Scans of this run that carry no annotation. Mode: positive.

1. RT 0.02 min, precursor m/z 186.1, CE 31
S [over 50%]: 167.1 169.1 170.1. M [10 to 50%]: 110.2 120.0 123.2 139.2 142.9 151.1 157.1 168.2. W [up to 10%]: 77.1 95.1 104.1 111.1 125.1 126.2 138.2 140.2 149.2 153.1 158.2.

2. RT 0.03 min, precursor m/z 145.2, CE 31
S [over 50%]: 85.1 127.0. M [10 to 50%]: 99.1. W [up to 10%]: 86.2 98.2 102.0 103.1 128.2.

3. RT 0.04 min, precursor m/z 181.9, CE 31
S [over 50%]: 134.2. M [10 to 50%]: 133.2 135.1 163.3 164.0. W [up to 10%]: 105.1 123.2 136.2 153.1 154.2 161.0 162.1 165.1.

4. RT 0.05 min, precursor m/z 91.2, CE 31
S [over 50%]: 73.1. W [up to 10%]: 91.3.

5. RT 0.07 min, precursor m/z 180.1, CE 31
S [over 50%]: 133.1 134.2 163.2. M [10 to 50%]: 135.1 151.0 152.1 161.3 162.1. W [up to 10%]: 105.1 119.2 123.2 132.3 137.1 138.3 144.3 145.1 147.1 148.0 153.1 165.3.

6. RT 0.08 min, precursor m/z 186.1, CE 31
S [over 50%]: 167.1 169.1 170.0. M [10 to 50%]: 110.1 120.1 123.2 139.1 142.9 151.1 157.1 168.3. W [up to 10%]: 77.2 95.1 100.1 104.2 111.1 125.0 126.1 138.1 140.1 141.2 149.1 153.1 158.2.

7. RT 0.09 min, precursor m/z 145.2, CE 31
S [over 50%]: 85.1 127.1. M [10 to 50%]: 99.2. W [up to 10%]: 86.2 98.1 102.0 103.1 126.2.

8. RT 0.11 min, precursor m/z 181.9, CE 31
S [over 50%]: 133.2 134.1. M [10 to 50%]: 135.1 163.3 164.0. W [up to 10%]: 123.2 136.1 138.2 139.3 140.1 153.2 154.1 161.0 162.0 165.1.

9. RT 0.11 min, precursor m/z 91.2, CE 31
S [over 50%]: 73.2. W [up to 10%]: 63.2.

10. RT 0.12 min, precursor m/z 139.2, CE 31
S [over 50%]: 121.1. W [up to 10%]: 81.1 83.1 93.1 95.1 111.1 122.1.

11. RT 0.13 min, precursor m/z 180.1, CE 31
S [over 50%]: 133.1 134.2 163.2. M [10 to 50%]: 135.1 151.0 152.1 161.1 162.1. W [up to 10%]: 105.0 121.2 123.2 132.2 137.1 138.2 145.1 147.0 153.2.

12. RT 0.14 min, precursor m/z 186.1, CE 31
S [over 50%]: 167.1 169.1 170.0. M [10 to 50%]: 104.2 110.2 120.1 123.1 143.0 168.3. W [up to 10%]: 77.1 95.1 100.0 111.1 125.2 126.2 138.2 139.1 140.2 149.2 150.6 151.2 153.1 157.2 158.1.

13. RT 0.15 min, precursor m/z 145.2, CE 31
S [over 50%]: 85.1 127.1. M [10 to 50%]: 99.1. W [up to 10%]: 86.2 98.1 102.0 103.2 126.3.

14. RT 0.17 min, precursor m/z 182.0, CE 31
S [over 50%]: 134.2. M [10 to 50%]: 133.2 135.1 163.3 164.0. W [up to 10%]: 105.2 123.1 136.1 137.2 138.1 153.2 154.1 161.0 162.0 165.1.

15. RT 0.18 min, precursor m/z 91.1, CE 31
S [over 50%]: 73.2. W [up to 10%]: 63.2 72.3.

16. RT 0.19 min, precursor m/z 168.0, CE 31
S [over 50%]: 150.0. M [10 to 50%]: 107.1 121.1 122.2 123.1 125.1 139.1 140.2 149.0 151.0. W [up to 10%]: 81.2 93.1 95.2 97.1 105.2 109.1 111.2 120.3 124.2 126.2 127.2 131.1 132.1 133.1 135.1 136.2 137.2 141.2.

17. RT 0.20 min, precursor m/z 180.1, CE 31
S [over 50%]: 133.2 134.1 163.1. M [10 to 50%]: 135.2 151.0 152.2 161.1 162.0. W [up to 10%]: 105.1 123.2 132.1 137.1 138.2 145.1 149.1 153.1.

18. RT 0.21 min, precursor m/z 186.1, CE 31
S [over 50%]: 167.1 169.0 170.1. M [10 to 50%]: 104.1 110.2 120.1 123.2 139.2 143.1 151.1 157.1 168.2. W [up to 10%]: 77.1 95.0 100.2 111.2 125.1 126.1 138.2 140.2 141.1 142.3 149.1 150.3 153.1 158.1.

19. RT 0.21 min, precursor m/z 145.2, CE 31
S [over 50%]: 85.1 127.1. M [10 to 50%]: 99.1. W [up to 10%]: 86.1 98.1 102.0 103.2 126.1.

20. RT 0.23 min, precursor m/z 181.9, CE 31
S [over 50%]: 134.1. M [10 to 50%]: 133.1 135.1 163.3 164.0. W [up to 10%]: 105.1 136.2 139.1 153.0 154.1 162.0 165.1.

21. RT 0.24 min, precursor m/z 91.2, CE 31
S [over 50%]: 73.2. M [10 to 50%]: 72.6.

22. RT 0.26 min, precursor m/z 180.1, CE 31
S [over 50%]: 133.1 134.1 163.1. M [10 to 50%]: 135.1 151.0 152.1 161.0 162.0. W [up to 10%]: 105.2 121.1 123.1 132.1 137.1 138.3 144.3 145.2 147.0 148.0 149.1 150.0 153.1 165.2.

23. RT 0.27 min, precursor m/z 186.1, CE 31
S [over 50%]: 167.1 169.1 170.0. M [10 to 50%]: 95.0 104.2 110.1 120.0 123.1 139.2 143.1 151.2 157.2 168.3. W [up to 10%]: 77.2 100.2 109.0 111.2 125.2 126.2 138.1 140.1 142.3 149.1 150.3 153.1 158.1.

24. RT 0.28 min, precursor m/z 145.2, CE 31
S [over 50%]: 85.1 127.1. M [10 to 50%]: 99.1. W [up to 10%]: 86.1 98.3 102.1 103.1 126.2.

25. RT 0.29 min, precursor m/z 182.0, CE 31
S [over 50%]: 134.1. M [10 to 50%]: 133.1 135.1 163.3 164.0. W [up to 10%]: 105.1 121.2 123.1 136.1 139.1 153.2 154.2 161.0 162.0 165.1.

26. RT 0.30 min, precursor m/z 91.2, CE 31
S [over 50%]: 73.1. W [up to 10%]: 63.1.

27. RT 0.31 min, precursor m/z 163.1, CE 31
S [over 50%]: 107.2. M [10 to 50%]: 89.1 117.1 132.0 134.0 145.0 146.0. W [up to 10%]: 101.1 105.1 116.2 118.0 119.0 121.1 131.0 135.1 136.0 144.1 147.1.

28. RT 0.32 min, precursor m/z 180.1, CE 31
S [over 50%]: 133.1 134.1 163.1. M [10 to 50%]: 135.2 151.0 152.1 161.0 162.1. W [up to 10%]: 105.1 108.1 120.0 121.1 123.1 132.0 136.1 137.2 138.3 145.1 147.0 148.1 153.0 165.1 180.0.

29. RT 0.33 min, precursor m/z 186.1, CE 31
S [over 50%]: 167.1 169.0 170.0. M [10 to 50%]: 110.1 120.1 123.1 143.1 151.2 157.1 168.3. W [up to 10%]: 77.1 95.1 97.1 104.2 111.2 125.2 126.1 129.1 138.2 139.1 140.1 142.5 149.2 150.3 153.0 158.2.

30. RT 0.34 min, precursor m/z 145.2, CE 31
S [over 50%]: 85.1 127.0. M [10 to 50%]: 99.1. W [up to 10%]: 86.1 98.2 102.1 103.2 117.1.

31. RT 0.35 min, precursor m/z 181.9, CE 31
S [over 50%]: 134.2. M [10 to 50%]: 133.1 135.1 163.1 164.0. W [up to 10%]: 105.1 121.2 123.2 136.1 138.3 139.2 140.2 149.0 153.1 154.1 162.1 165.1.

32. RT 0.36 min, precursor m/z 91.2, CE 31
S [over 50%]: 73.0. W [up to 10%]: 62.9 91.1.

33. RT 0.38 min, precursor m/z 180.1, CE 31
S [over 50%]: 133.1 134.1 163.1. M [10 to 50%]: 135.2 151.0 152.1 161.2 162.1. W [up to 10%]: 105.2 121.2 132.3 137.2 138.2 144.9 147.0 153.2.

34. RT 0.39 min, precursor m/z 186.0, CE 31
S [over 50%]: 167.1 169.0 170.0. M [10 to 50%]: 110.1 120.0 123.1 139.1 143.0 151.1 157.1 168.3. W [up to 10%]: 77.1 95.1 97.2 100.1 104.1 111.2 125.1 126.1 127.2 129.2 138.2 140.2 141.0 149.1 150.2 153.0 158.1.

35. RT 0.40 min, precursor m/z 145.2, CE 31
S [over 50%]: 85.1 127.0. M [10 to 50%]: 99.1. W [up to 10%]: 86.1 98.2 102.1 103.1 128.1.

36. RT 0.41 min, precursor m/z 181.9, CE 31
S [over 50%]: 134.1. M [10 to 50%]: 133.2 135.1 163.2 164.1. W [up to 10%]: 105.1 123.2 136.2 138.2 140.1 149.0 153.2 154.0 161.0 162.1 165.1.

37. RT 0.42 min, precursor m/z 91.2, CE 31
S [over 50%]: 73.2. M [10 to 50%]: 72.2. W [up to 10%]: 63.2.

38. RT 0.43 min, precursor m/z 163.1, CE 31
S [over 50%]: 107.2. M [10 to 50%]: 89.1 117.0 118.0 132.0 134.0 145.1 146.1. W [up to 10%]: 101.1 105.1 119.0 121.2 127.1 130.0 131.1 135.0 144.1 147.1 150.0.

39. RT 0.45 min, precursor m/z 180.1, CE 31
S [over 50%]: 134.1 163.1. M [10 to 50%]: 133.1 135.1 151.1 152.1 161.2 162.1. W [up to 10%]: 105.2 121.2 123.2 132.2 138.2 145.1 147.0 148.0 150.1.

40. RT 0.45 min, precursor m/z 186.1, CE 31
S [over 50%]: 167.1 168.4 169.1 170.0. M [10 to 50%]: 104.1 110.1 120.1 123.2 139.1 143.0 151.2 157.2. W [up to 10%]: 77.2 95.1 97.2 100.1 107.1 109.2 111.1 125.2 126.2 138.1 140.2 141.1 144.1 149.2 150.2 153.0 154.1 158.2.

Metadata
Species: Rattus norvegicus
MS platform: Thermo Q Exactive Orbitrap
Run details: material: brain tissue; method: positive mode, reversed phase C18-PFP; chromatography: Reversed phase; ACE Excel 2 C18-PFP (100 x 2.1mm, 2um)
Project: Cocaine administration and withdrawal
